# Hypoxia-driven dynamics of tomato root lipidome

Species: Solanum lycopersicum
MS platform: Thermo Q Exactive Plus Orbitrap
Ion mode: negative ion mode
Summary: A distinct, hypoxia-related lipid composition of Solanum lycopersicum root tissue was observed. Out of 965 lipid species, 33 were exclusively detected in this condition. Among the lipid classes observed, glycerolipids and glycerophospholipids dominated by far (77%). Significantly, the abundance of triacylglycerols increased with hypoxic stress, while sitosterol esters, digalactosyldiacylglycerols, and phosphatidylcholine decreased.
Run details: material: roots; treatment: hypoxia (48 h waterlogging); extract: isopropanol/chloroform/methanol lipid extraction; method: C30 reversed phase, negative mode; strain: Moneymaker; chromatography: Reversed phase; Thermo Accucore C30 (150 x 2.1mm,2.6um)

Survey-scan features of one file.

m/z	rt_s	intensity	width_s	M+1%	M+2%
491.784	403	5.7e4	33	-	-
248.960	405	1.5e5	24	-	-
135.894	405	1.2e5	26	-	-
471.312	405	1.0e5	8	-	-
679.374	405	1.0e5	11	50	-
280.898	405	9.0e4	19	-	-
332.827	405	8.4e4	33	-	-
307.904	405	6.7e4	90	-	-
371.224	405	6.5e4	13	-	-
560.962	405	6.2e4	18	-	-
483.196	405	5.6e4	33	51	-
112.990	405	5.2e4	25	-	-
159.938	405	5.2e4	49	-	-
485.349	407	4.3e5	25	33	-
117.924	407	2.1e5	83	-	-
158.908	407	1.9e5	8	13	-
383.259	407	1.9e5	19	25	-
150.990	407	7.3e4	28	-	-
512.139	407	6.8e4	18	-	-
192.890	407	5.7e4	21	-	-
433.113	407	5.3e4	14	-	-
301.239	408	4.1e5	19	25	-
353.164	408	2.9e5	11	-	-
243.052	408	2.3e5	8	-	-
220.877	408	1.7e5	10	-	-
371.153	408	1.6e5	19	19	-
398.162	408	1.3e5	19	20	-
294.950	408	1.2e5	19	-	-
343.853	408	1.1e5	33	-	-
224.880	408	9.0e4	18	-	-
390.128	408	8.7e4	8	-	-
510.989	408	6.2e4	21	-	-
553.091	408	5.9e4	10	-	-
162.930	408	5.8e4	21	-	-
511.473	408	5.7e4	6	-	-
139.039	408	5.7e4	26	-	-
656.160	408	5.3e4	18	-	-
146.922	410	4.0e5	14	-	-
610.391	410	2.6e5	16	45	-
415.224	410	1.5e5	22	31	-
144.959	410	1.1e5	38	-	-
643.179	410	1.1e5	22	50	-
387.248	410	8.4e4	14	-	-
294.180	410	7.1e4	19	-	-
202.939	410	5.4e4	28	-	-
456.833	410	5.3e4	69	-	-
112.988	411	1.3e5	46	-	-
115.880	411	1.3e5	14	-	-
112.946	411	1.2e5	14	-	-
127.039	411	9.1e4	41	-	-
158.963	411	5.5e4	14	-	-
148.938	414	1.1e5	14	-	-
144.916	418	5.4e4	14	-	-
116.922	418	5.3e4	6	-	-
116.969	419	7.1e4	27	-	-
597.189	422	5.9e4	27	45	-
596.394	424	2.0e5	9	38	-
112.946	424	1.0e5	24	-	-
655.160	424	9.7e4	8	-	-
146.922	426	3.8e5	202	-	-
281.249	426	2.8e5	17	23	-
540.149	426	2.3e5	17	37	10
327.254	426	1.6e5	19	32	-
112.981	426	1.4e5	17	-	-
410.177	426	7.5e4	16	-	-
424.178	426	6.4e4	17	-	-
113.988	427	4.6e5	141	-	-
113.023	427	2.3e5	22	-	-
115.915	427	1.4e5	24	-	-
112.980	427	1.3e5	44	-	-
144.916	427	8.6e4	21	-	-
379.180	427	7.1e4	17	-	-
397.169	427	7.0e4	11	-	-
116.931	429	7.4e4	14	-	-
573.380	429	6.2e4	22	-	-
214.859	429	5.3e4	22	-	-
132.927	429	5.2e4	47	-	-
112.989	430	8.3e4	6	-	-
401.881	430	6.5e4	27	-	-
100.925	432	5.3e5	30	-	-
116.924	432	1.2e5	21	-	-
112.997	432	5.9e4	19	-	-
101.923	434	1.6e5	141	-	-
244.849	434	1.2e5	17	-	-
301.904	434	1.1e5	16	-	-
447.333	434	5.7e4	17	-	-
115.916	435	1.5e5	9	-	-
144.928	435	9.8e4	24	-	-
501.371	435	8.8e4	8	-	-
566.346	435	7.1e4	14	36	-
119.931	435	5.6e4	27	-	-
371.886	435	5.3e4	22	-	-
143.936	437	6.2e4	13	-	-
115.960	440	1.7e5	16	-	-
144.916	440	1.0e5	14	-	-
144.978	440	9.6e4	17	-	-
146.930	440	8.9e4	35	-	-
116.968	440	8.8e4	132	-	-
116.923	440	7.8e4	27	-	-
287.904	440	6.6e4	16	-	-
